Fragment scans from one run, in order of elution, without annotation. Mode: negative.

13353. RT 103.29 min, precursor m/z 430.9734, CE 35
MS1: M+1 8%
160.9281	10
162.0243	8
168.9716	17
177.0273	6
280.9330	22
394.2174	15
397.2885	6
412.2160	100
413.2649	26
415.1991	25

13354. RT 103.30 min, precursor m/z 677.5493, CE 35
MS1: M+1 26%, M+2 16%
575.3566	13
613.0446	22
615.7446	61
619.7325	16
631.7106	10
633.4230	93
641.8163	19
649.4683	13
659.3539	100
660.0234	36

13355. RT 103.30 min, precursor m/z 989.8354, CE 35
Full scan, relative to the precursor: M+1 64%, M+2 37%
375.3939	54
606.4316	47
689.3720	33
799.5863	35
805.8849	42
871.9354	29
932.3391	31
947.3843	45
972.0333	33
973.7429	100

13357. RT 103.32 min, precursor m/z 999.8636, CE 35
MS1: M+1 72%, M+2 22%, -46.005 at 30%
669.0649	3
759.8063	4
787.9553	3
919.8563	4
928.0192	3
937.5125	4
981.6033	100

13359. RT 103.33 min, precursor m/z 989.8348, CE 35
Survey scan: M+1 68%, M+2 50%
497.3406	100
711.1874	24
725.3596	33
730.5255	35
834.4083	67
845.9246	40
905.0961	48
911.8331	39
937.8164	50
972.6328	90

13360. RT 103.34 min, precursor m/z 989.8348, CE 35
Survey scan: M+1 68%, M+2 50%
503.5023	74
584.7625	87
699.8099	100
736.3689	54
916.8037	81
931.6707	84
938.0397	71
949.7668	58
953.8516	89
959.3494	82

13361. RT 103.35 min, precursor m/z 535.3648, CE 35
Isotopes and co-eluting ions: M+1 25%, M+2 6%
199.1524	8
273.1296	29
279.2055	100
467.2678	11
473.5342	10
475.5561	9
489.0646	16
491.4362	37
517.4581	51
519.4518	18

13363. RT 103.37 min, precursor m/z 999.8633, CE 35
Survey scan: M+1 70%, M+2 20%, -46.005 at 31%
745.2278	10
793.1254	11
851.4674	28
880.6801	13
882.0403	45
930.7615	8
937.9719	8
956.5706	14
981.5331	100
982.5681	51

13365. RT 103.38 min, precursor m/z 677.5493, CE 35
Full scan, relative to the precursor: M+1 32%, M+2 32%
589.4694	11
593.1626	21
614.8217	11
615.7333	29
619.8745	8
631.5869	9
633.6638	49
641.6729	13
659.0165	20
659.7381	100

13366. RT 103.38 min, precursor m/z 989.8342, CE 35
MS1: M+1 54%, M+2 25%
781.9404	74
789.5847	28
845.5802	69
875.9152	33
889.7821	60
906.4530	25
917.8411	55
973.8174	100
974.5267	36
976.7465	28

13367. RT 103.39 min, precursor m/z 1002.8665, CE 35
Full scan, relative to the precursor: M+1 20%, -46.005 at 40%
367.1563	21
741.5895	27
870.7911	10
892.5801	14
902.9069	13
906.7301	20
912.7480	26
962.7019	39
983.8728	56
984.6791	100

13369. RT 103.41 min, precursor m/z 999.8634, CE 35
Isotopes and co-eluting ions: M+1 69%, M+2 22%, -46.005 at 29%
369.3869	12
650.8693	15
697.6477	11
783.7335	6
818.5037	14
879.7515	5
955.9200	22
964.0509	4
981.7665	72
982.6213	100

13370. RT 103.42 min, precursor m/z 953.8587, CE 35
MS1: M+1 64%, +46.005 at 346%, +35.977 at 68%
699.6462	21
700.5989	59
938.8021	100

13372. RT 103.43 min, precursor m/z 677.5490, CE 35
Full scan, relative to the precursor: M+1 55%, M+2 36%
593.0943	24
603.6528	15
613.0730	23
615.6381	38
619.2404	19
631.6161	25
632.5754	16
633.6464	48
658.9969	35
659.7277	100

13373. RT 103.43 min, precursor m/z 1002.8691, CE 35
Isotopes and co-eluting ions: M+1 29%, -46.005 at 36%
427.3507	30
542.8069	28
776.1726	49
910.8024	65
918.2642	41
940.1804	49
942.9656	28
982.8657	37
984.3004	100
985.4722	98

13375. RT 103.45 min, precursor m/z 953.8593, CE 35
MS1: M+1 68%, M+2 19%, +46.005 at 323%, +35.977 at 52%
699.7315	30
700.7282	75
938.8059	100

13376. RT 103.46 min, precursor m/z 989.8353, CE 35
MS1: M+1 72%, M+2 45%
659.2089	100
671.7167	67
759.6775	45
775.0684	73
902.0995	40
925.1094	41
930.1730	32
945.6799	44
970.5907	45
971.8611	86

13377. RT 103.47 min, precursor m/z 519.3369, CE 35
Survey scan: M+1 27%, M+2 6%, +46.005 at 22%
265.0995	14
266.1196	3
475.3586	40
476.4047	10
477.4203	4
501.3914	100
502.4471	38
503.4012	40
504.3699	15

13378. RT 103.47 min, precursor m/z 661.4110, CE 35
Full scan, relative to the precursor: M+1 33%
393.4562	71
433.2062	28
597.1710	40
599.5651	31
601.4206	18
615.2282	100
616.9448	42
617.8270	63
642.8477	18
643.4910	74

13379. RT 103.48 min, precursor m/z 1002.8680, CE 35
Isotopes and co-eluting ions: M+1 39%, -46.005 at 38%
522.0291	19
773.8985	53
784.7025	45
786.4816	21
856.5020	34
904.1858	18
980.4016	100
982.6882	36
984.6261	94
985.4186	61

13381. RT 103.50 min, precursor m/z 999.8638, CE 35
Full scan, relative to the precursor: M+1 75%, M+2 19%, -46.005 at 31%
368.3504	5
701.0439	8
731.6906	6
770.8554	10
907.8964	20
939.2758	20
940.2468	23
968.5095	8
982.4315	100
983.2108	41

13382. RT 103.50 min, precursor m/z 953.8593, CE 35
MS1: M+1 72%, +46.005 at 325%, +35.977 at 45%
699.7422	35
700.6458	50
938.8951	100

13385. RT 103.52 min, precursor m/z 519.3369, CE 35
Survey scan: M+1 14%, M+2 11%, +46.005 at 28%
265.0717	15
475.3667	35
476.4102	12
501.4182	100
502.4234	37
503.3564	42
504.3986	15

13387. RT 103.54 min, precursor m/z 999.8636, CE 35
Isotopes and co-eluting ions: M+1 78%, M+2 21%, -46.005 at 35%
369.0700	16
544.2722	8
620.3053	17
913.2848	27
929.1366	20
939.8885	22
982.3875	100
983.1259	9
983.7479	11
986.5896	12

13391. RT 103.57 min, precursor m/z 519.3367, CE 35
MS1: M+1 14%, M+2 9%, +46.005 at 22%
265.1532	15
475.3244	37
476.3106	13
501.4267	100
502.4014	34
503.3441	40
504.3571	14

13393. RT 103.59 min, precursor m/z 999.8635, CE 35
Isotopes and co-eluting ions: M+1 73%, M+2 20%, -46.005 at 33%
325.1313	10
601.4088	12
758.6013	16
903.4098	12
940.9630	28
954.5933	23
957.3112	15
981.0258	58
982.4624	100
983.6624	88

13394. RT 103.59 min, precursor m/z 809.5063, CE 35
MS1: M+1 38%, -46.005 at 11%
705.0270	19
725.1778	54
745.1467	20
746.6678	19
748.9880	36
749.7856	39
764.9798	20
773.2624	22
790.8976	74
791.6437	100

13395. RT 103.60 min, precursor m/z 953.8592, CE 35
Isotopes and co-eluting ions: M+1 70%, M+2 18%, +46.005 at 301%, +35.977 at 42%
699.5651	72
937.8726	100

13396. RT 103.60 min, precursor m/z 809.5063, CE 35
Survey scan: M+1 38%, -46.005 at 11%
531.3293	20
533.2795	20
601.7961	25
726.8485	17
734.7156	15
766.1125	29
779.4175	20
790.6899	52
791.7891	100
792.6550	17

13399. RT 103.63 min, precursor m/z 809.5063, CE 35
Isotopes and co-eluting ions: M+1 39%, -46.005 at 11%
645.6887	42
675.8063	46
717.6724	41
725.0692	41
749.6906	89
763.3137	41
765.4313	61
789.1129	61
790.9450	61
791.7326	100

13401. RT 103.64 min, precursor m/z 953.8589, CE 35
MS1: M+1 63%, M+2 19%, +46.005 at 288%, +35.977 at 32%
699.6605	73
937.8132	100

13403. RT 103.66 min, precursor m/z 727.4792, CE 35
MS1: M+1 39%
285.1393	6
413.3431	11
431.2185	21
560.3077	7
581.5630	100
662.9520	17
681.0706	6
683.3993	9
708.5080	14
709.5112	19

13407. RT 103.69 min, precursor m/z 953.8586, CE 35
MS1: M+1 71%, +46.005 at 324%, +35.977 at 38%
699.6983	89
937.8487	100

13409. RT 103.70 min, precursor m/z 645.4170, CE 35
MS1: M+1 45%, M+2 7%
215.2464	7
389.3519	6
557.6776	5
580.9693	100
599.2712	4
601.6331	7
611.6943	5
626.8015	8
627.5505	10
628.5873	6

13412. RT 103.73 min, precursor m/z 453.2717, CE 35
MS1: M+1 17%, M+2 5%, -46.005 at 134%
337.3744	3
379.3491	3
389.4168	3
390.3845	4
393.4424	7
407.2964	100
408.5001	16
409.4891	30
417.3842	4
435.4196	74

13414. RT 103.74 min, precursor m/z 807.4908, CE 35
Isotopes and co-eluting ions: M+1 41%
275.2251	39
293.3289	94
529.4216	15
617.4620	15
744.9263	16
761.1626	100
762.7574	25
763.7930	21
788.8723	33
789.7232	86

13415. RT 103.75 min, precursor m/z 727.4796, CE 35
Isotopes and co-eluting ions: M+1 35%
285.2711	9
313.3757	10
413.3128	15
431.3022	21
581.4675	100
643.0737	23
663.1497	23
683.6830	13
709.3984	73
711.6321	20

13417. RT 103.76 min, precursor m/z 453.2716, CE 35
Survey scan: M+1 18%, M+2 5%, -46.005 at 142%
373.2651	4
407.4057	100
411.4978	3
434.5086	6
435.3796	54

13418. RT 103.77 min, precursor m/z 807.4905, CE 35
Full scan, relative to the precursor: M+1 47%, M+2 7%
249.2118	40
253.1419	14
275.2103	27
293.2297	100
708.9689	10
760.7352	43
761.3604	53
762.6197	13
788.6710	20
789.2939	37

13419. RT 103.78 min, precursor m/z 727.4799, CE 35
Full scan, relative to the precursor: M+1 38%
313.2862	15
431.3996	16
581.5504	100
643.1448	8
662.9529	11
683.2769	11
708.9948	20
709.6435	25
711.5172	12
712.6864	8

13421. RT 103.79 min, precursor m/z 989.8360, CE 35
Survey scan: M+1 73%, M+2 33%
531.4410	18
532.2700	19
557.5793	31
703.5459	22
875.9692	23
909.8208	28
921.3431	56
953.6763	61
971.5852	100
972.2766	17

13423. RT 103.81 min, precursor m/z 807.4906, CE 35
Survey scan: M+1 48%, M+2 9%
249.2047	48
275.2899	53
277.2594	48
293.2430	92
511.1132	35
529.2050	18
747.6445	25
761.0428	100
788.7147	57
789.5922	68

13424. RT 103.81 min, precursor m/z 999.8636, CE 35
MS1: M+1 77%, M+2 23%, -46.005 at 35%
662.7948	26
713.5538	13
760.7186	15
787.7542	23
845.6417	17
938.8749	35
941.3676	36
943.7450	33
957.7831	53
983.4779	100

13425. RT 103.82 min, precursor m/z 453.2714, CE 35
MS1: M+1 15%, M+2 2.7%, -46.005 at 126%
379.3376	5
391.3427	68
395.3161	5
407.3940	69
408.7942	11
411.3681	4
434.6574	12
435.4209	100

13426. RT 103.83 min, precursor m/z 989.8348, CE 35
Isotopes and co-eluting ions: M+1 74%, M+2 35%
543.8112	42
572.3950	83
775.6279	81
777.7805	40
795.4923	32
826.8823	51
843.5065	100
959.5759	34
971.6230	59
972.3995	54

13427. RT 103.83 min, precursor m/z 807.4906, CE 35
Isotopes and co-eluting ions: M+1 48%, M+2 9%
250.2755	18
293.2214	16
294.2268	21
717.6626	15
747.8483	18
762.0714	38
764.4432	16
777.4939	20
789.6509	100
790.8554	44

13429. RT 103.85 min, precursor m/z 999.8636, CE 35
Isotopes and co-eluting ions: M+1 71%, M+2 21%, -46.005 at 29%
318.9978	19
652.9589	22
747.0790	15
869.5112	19
871.6855	32
881.8356	11
943.8289	23
967.5526	11
982.8163	100
983.6650	36

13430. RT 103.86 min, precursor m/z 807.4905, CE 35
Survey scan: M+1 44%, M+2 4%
277.2120	32
278.3361	28
293.2787	78
294.3022	77
567.8105	22
745.8102	28
748.6370	21
762.1821	100
789.6626	91
790.6509	42

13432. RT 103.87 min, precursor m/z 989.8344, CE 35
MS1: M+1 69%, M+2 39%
552.7153	43
732.7264	55
809.4419	57
831.5531	100
855.3535	92
874.5132	51
899.9019	44
946.8235	90
948.1484	49
951.1869	51

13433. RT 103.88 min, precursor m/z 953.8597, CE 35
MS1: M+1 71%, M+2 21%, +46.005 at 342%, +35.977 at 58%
700.6558	21
701.6077	52
939.8649	100

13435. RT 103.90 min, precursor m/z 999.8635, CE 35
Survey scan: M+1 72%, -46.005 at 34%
411.0996	55
521.3909	34
672.2817	34
856.1290	28
870.3702	25
937.5327	29
939.7538	34
954.1770	30
983.4133	100
984.7551	46

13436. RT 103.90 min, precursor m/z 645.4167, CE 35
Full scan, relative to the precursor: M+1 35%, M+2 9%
215.2325	5
279.2273	4
547.3893	4
581.0137	100
585.4579	7
601.5963	8
626.8538	4
627.6716	3
628.6465	4
629.6236	4

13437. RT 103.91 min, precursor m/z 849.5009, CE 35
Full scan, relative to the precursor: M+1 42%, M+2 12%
277.2224	6
445.1551	5
595.3254	6
705.4932	9
789.5986	8
802.6852	8
803.3201	100
830.7653	8
831.8122	15
833.6857	5

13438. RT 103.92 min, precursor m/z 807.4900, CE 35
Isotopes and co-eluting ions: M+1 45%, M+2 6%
277.2715	30
278.1700	19
293.2027	39
294.1755	25
733.3040	25
748.0272	26
750.0650	17
762.3279	100
789.5511	68
790.5790	55

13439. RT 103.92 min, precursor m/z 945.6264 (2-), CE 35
445.5192	23
717.5551	17
757.5823	100
769.7600	29
882.0893	33
883.6854	30
885.5771	27
891.5746	54
901.8643	31
927.7671	58

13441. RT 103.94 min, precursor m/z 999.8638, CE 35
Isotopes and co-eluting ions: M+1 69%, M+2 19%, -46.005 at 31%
547.0463	8
763.3917	14
786.0366	6
882.8763	7
938.2125	6
939.5796	11
951.3276	5
981.4489	100
982.5815	22
985.0741	14

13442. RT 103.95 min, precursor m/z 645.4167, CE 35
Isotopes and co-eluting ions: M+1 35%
215.1932	8
445.1496	4
481.5081	4
580.4830	8
581.1356	100
599.6292	3
601.6603	6
609.2334	3
627.6726	10
628.7554	9

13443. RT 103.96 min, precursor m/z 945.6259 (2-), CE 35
399.4104	26
454.7383	14
617.8443	16
723.4308	42
881.9401	66
883.7603	49
886.1109	14
915.3572	22
918.7712	14
927.9254	100

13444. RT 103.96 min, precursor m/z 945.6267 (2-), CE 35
525.3258	12
880.9676	100
883.2546	3
885.7562	5
908.8666	10
927.5304	8
928.5236	5

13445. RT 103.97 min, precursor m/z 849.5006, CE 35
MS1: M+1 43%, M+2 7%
277.2267	8
705.3287	12
723.4246	6
745.9014	7
783.9661	7
802.8267	16
803.4869	100
830.5486	18
831.5325	24
833.8149	18

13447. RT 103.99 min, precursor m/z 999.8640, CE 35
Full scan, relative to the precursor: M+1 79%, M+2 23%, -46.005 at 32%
603.5837	60
893.8967	69
955.8250	28
957.1025	38
981.0370	79
981.8390	88
982.7050	100

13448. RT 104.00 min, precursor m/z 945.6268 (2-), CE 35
381.3182	36
553.8012	23
797.8509	32
849.7009	27
860.2235	30
891.4268	30
900.6172	34
927.5479	100
928.2702	45
929.1073	18

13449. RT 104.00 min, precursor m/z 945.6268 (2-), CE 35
367.7958	5
731.8174	14
781.2292	10
858.8543	5
880.8290	100
882.6741	23
886.7156	10
903.3426	8
905.0694	5
928.0541	6

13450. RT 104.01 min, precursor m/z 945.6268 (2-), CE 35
405.1750	21
780.0723	33
881.9915	100
885.9445	14
888.1403	22
901.8325	15
925.9059	15
927.7430	44
929.2210	30
1078.3125	18

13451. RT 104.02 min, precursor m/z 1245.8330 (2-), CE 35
655.6323	33
764.9703	100
839.8214	17
844.7853	52
925.3898	33
1091.4492	19
1098.2561	64
1199.4791	37
1200.4756	59
1225.8904	19

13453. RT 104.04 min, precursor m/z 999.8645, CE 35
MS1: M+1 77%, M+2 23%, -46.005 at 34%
728.3145	19
843.3627	13
858.5383	15
933.8909	5
945.7891	9
966.4729	9
981.5577	100
982.4680	58
983.1338	10

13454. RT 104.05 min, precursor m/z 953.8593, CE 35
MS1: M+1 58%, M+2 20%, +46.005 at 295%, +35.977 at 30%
699.5868	19
700.6070	62
938.8005	100

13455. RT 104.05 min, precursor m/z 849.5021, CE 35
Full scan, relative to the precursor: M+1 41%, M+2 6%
515.7647	8
605.7858	8
705.2260	7
719.6782	8
803.2361	100
804.7216	8
805.8349	9
813.7795	7
831.4384	41
833.5092	16

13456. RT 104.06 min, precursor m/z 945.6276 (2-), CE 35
603.4049	7
815.6782	20
817.7455	6
821.1025	19
855.5751	8
880.9589	100
901.2717	32
916.0851	9
924.8955	38
927.8246	28

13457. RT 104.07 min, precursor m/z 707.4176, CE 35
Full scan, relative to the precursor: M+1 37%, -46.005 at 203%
277.2710	46
279.2203	51
632.3062	12
646.6158	13
647.6671	14
649.6188	15
663.6617	25
688.9967	10
689.7050	100
690.5463	35

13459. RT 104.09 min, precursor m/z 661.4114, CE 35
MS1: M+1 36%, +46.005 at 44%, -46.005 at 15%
393.3651	100
394.3645	16
433.2288	28
539.4350	27
579.2711	16
597.4189	56
599.6775	15
615.3500	56
617.6746	44
643.4174	29

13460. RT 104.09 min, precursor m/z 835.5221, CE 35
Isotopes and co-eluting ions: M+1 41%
539.3269	18
747.5623	25
773.7099	18
774.9923	17
779.7616	45
781.4724	20
789.2429	28
816.6623	21
817.7479	100
819.5893	55

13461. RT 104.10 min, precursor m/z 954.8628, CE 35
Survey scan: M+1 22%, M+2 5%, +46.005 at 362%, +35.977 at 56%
699.5247	20
700.6865	56
938.7930	100

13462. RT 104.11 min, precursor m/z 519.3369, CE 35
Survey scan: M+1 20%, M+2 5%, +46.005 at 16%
265.0672	14
475.3696	38
476.4362	13
501.3840	100
502.4156	37
503.3738	42
504.3624	16

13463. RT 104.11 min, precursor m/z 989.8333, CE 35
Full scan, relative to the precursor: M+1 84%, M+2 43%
745.6074	30
778.9789	25
818.6462	34
916.5831	100
930.5111	65
960.9874	41
970.8965	90
972.7626	82
973.6658	25

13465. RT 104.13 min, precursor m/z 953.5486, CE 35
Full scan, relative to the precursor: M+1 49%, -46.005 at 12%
699.6383	83
937.3393	17
938.0003	100

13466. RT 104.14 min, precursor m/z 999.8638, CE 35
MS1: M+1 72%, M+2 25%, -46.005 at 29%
369.0449	6
720.6401	17
804.8964	5
885.2036	7
915.9657	8
941.0939	7
960.6844	8
982.2588	100
983.4282	81
986.0988	9

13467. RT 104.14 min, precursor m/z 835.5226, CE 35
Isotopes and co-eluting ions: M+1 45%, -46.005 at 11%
581.1723	26
757.6044	28
774.4256	26
775.7184	26
789.3066	100
790.7152	33
816.7211	76
817.6954	58
818.7044	27
819.5324	68

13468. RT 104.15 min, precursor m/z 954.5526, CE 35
699.6014	85
700.5887	7
937.8477	100
938.9676	16

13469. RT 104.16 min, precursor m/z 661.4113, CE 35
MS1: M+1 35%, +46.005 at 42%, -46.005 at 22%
393.4329	100
394.4557	16
433.2166	13
559.1228	9
597.2823	13
599.5319	13
615.2891	45
617.6160	51
643.1243	11
643.7525	39

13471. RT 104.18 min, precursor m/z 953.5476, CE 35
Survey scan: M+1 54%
699.7015	83
937.8561	100

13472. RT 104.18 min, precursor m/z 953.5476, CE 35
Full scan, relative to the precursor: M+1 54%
699.6059	85
700.6809	7
937.7780	100
938.9225	11

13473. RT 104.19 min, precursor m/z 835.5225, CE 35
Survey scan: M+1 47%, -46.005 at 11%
277.1817	22
581.4335	24
720.6910	25
775.6854	21
788.7679	69
789.6823	30
802.0609	21
816.8126	22
817.7847	100
819.8607	44

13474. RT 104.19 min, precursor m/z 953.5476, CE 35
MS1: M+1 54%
699.6567	23
700.6338	66
701.6866	5
938.7922	100
939.8648	11

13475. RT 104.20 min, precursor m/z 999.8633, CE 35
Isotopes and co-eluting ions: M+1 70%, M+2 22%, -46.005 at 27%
549.0021	21
899.2070	13
982.6672	100
983.7240	16

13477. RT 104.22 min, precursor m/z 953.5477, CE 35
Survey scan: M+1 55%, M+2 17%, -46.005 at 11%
698.8481	5
699.6689	100
705.4627	4
935.6550	4
937.8706	87

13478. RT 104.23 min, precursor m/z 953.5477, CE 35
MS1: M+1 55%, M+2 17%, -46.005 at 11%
699.5781	83
700.5619	9
937.8528	100
938.8643	13

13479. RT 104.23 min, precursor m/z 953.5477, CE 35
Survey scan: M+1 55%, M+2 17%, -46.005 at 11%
699.7333	15
700.6743	45
701.7410	8
938.8498	100
940.0449	17

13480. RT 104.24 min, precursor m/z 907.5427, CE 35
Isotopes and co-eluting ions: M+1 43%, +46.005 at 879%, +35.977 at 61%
277.2609	66
379.1561	92
397.2141	95
415.0425	22
629.1349	68
647.1876	55
657.1237	100
675.2095	48
889.6317	14
891.4563	21

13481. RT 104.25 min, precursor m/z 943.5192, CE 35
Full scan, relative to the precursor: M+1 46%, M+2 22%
379.1016	100
397.3246	47
429.1528	56
481.8682	36
629.1489	33
647.3120	67
741.4852	39
906.9720	100
925.8223	91
926.6787	42

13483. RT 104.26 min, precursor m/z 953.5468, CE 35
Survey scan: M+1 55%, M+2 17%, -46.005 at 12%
699.7650	30
700.6213	75
701.7007	6
938.8936	100
939.9268	11

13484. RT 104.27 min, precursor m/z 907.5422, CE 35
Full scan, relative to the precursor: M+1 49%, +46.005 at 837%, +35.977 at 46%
277.3355	49
379.2706	74
397.2924	100
415.2301	15
629.0244	93
647.2880	30
657.2095	100
675.1516	55
888.8163	8
889.8859	9

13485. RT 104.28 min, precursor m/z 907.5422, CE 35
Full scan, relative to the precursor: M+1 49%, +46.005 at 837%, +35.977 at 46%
277.2452	68
278.2236	36
379.2023	58
380.2894	66
397.1637	100
629.5583	82
648.1655	60
658.1232	44
675.5047	77
676.3759	50

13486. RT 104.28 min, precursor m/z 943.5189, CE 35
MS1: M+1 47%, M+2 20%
397.1846	25
490.5461	31
609.6945	33
656.7747	100
674.7271	50
751.7368	26
899.7079	77
907.3691	24
914.9609	56
925.3810	31

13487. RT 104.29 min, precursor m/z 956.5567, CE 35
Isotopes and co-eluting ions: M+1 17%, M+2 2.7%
699.5626	5
700.6232	19
701.6979	46
702.5356	3
939.8881	100
940.9526	11

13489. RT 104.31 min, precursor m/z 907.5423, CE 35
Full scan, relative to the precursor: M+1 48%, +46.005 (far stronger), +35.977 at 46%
277.2832	90
379.1805	70
397.1223	83
415.0688	28
629.1168	100
647.2159	73
657.0201	89
675.0657	90
863.7556	17
889.6957	29

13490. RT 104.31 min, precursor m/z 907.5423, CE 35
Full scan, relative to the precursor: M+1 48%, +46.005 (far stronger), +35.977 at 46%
277.2440	45
379.2407	90
397.1623	100
629.1219	36
630.2690	65
648.3694	81
657.1580	56
658.1551	100
676.1406	42
889.8878	48

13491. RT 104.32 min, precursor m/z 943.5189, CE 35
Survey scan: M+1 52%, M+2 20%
277.2531	42
378.9689	41
585.6070	38
806.7550	26
851.6690	32
876.8915	47
899.7333	100
925.0191	29
925.6478	44
926.5250	27

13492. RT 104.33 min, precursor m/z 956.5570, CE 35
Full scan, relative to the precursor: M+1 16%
626.5331	3
699.6440	11
700.9813	42
701.7011	52
702.7542	6
936.0396	5
939.0159	8
939.8559	100
940.7884	9

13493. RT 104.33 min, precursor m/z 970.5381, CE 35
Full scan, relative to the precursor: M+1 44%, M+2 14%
310.0480	29
325.1660	20
584.3748	11
603.5614	13
878.5032	12
910.0083	58
926.5696	37
950.1834	19
952.6577	100

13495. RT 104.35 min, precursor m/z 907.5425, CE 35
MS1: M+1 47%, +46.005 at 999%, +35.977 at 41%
379.1525	34
397.1768	69
628.9181	64
630.0273	100
648.2800	44
657.1558	32
658.4014	29
676.1780	24
888.9622	18
893.6252	29

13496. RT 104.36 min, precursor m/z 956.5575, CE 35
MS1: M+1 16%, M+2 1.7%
700.4009	35
701.6457	59
793.0783	3
936.9954	3
939.1333	18
939.9787	100

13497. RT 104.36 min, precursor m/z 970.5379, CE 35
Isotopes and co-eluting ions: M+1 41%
545.5842	21
548.2192	19
684.4290	21
812.5146	18
892.4838	45
909.8534	55
926.8364	49
930.8584	62
941.3871	25
952.3428	100

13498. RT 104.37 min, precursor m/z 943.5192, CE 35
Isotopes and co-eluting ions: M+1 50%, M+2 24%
278.1655	27
397.1567	26
676.3872	25
800.0969	35
899.9599	27
900.8677	56
908.2277	52
925.8846	66
926.5463	100
927.5446	25

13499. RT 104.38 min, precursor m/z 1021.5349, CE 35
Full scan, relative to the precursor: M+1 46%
319.2142	50
537.1703	80
689.5789	100
693.1492	36
851.1597	27
858.8684	20
923.8309	32
956.1588	18
959.6826	18
1003.6560	23

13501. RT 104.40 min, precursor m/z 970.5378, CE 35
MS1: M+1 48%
569.1268	100
582.3952	36
589.4333	32
810.9156	62
871.0721	53
889.9520	35
907.8049	45
909.0865	28
950.7688	43
952.6567	51

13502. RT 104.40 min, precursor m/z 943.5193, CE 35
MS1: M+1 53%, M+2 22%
277.0720	30
278.2859	15
379.1818	25
380.3880	44
396.9939	23
397.9721	21
731.4365	26
872.1678	27
908.1401	21
926.4008	100

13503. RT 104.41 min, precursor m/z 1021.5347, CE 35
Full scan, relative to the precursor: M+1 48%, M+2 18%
419.3346	21
460.3563	59
502.4372	33
786.5115	100
960.7847	33
961.7083	58
963.4255	26
973.9224	59
984.7991	21
1005.7640	83

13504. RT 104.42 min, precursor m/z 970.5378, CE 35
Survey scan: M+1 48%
662.6951	76
867.0383	45
909.0398	30
913.7720	75
928.1097	42
953.0613	26
953.9473	100

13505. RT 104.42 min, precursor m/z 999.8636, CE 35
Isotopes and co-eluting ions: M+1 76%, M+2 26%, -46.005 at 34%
659.9758	26
746.6571	17
764.7047	12
875.1859	31
980.9500	39
982.4011	100
983.2451	20
983.8801	14

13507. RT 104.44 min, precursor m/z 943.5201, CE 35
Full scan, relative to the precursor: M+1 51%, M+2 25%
277.1694	23
397.2586	100
648.3470	33
658.2855	28
676.0648	18
817.4710	18
882.8174	31
901.1768	40
926.1216	21
927.1256	25

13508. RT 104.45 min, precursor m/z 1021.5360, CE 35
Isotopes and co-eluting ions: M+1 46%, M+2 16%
579.3344	100
820.4723	40
875.4202	82
891.9005	49
950.9069	33
969.9016	40
976.6025	58
990.3849	58
1002.9834	85
1003.6036	63

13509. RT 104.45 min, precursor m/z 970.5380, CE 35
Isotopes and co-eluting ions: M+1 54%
390.6923	20
621.6105	9
701.8770	12
767.5944	8
883.4546	22
908.6321	8
953.6812	100

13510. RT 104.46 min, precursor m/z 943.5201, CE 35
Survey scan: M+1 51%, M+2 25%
277.1558	10
397.1674	20
399.0919	9
631.0728	11
677.3557	14
690.8841	9
881.1212	100
884.8301	11
924.9343	7
927.5078	20

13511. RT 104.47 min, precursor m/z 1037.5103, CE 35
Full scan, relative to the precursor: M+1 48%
617.6957	79
761.6953	100
784.7557	72
891.3241	70
910.7732	47
965.3643	56
1016.7296	44

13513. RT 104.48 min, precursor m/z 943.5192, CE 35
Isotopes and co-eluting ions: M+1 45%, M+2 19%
287.0641	12
379.1169	11
415.9908	11
647.7943	12
692.8265	14
746.8381	13
880.9068	100
900.9058	12
925.1002	14
926.5381	30

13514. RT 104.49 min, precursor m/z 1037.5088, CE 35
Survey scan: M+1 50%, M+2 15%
591.3257	50
619.6967	89
633.3718	100
635.5354	58
671.9492	26
783.5598	76
868.7731	95
938.5315	60
974.3149	70

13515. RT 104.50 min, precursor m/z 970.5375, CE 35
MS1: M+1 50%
430.8015	34
822.8573	32
827.8765	34
879.1157	34
911.5521	71
927.9107	29
929.6459	65
953.9291	100
955.0546	97

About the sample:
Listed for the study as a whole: Petroselinum crispum, blank sample
Mass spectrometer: LTQ-FT (Thermo Fisher Scientific)
This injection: cultivar: Paramount; tissue: shoot; organism: Petroselinum crispum; treatment: greenhouse grown, 34S labeled
Dataset: LC-MS analysis of parsley
Repository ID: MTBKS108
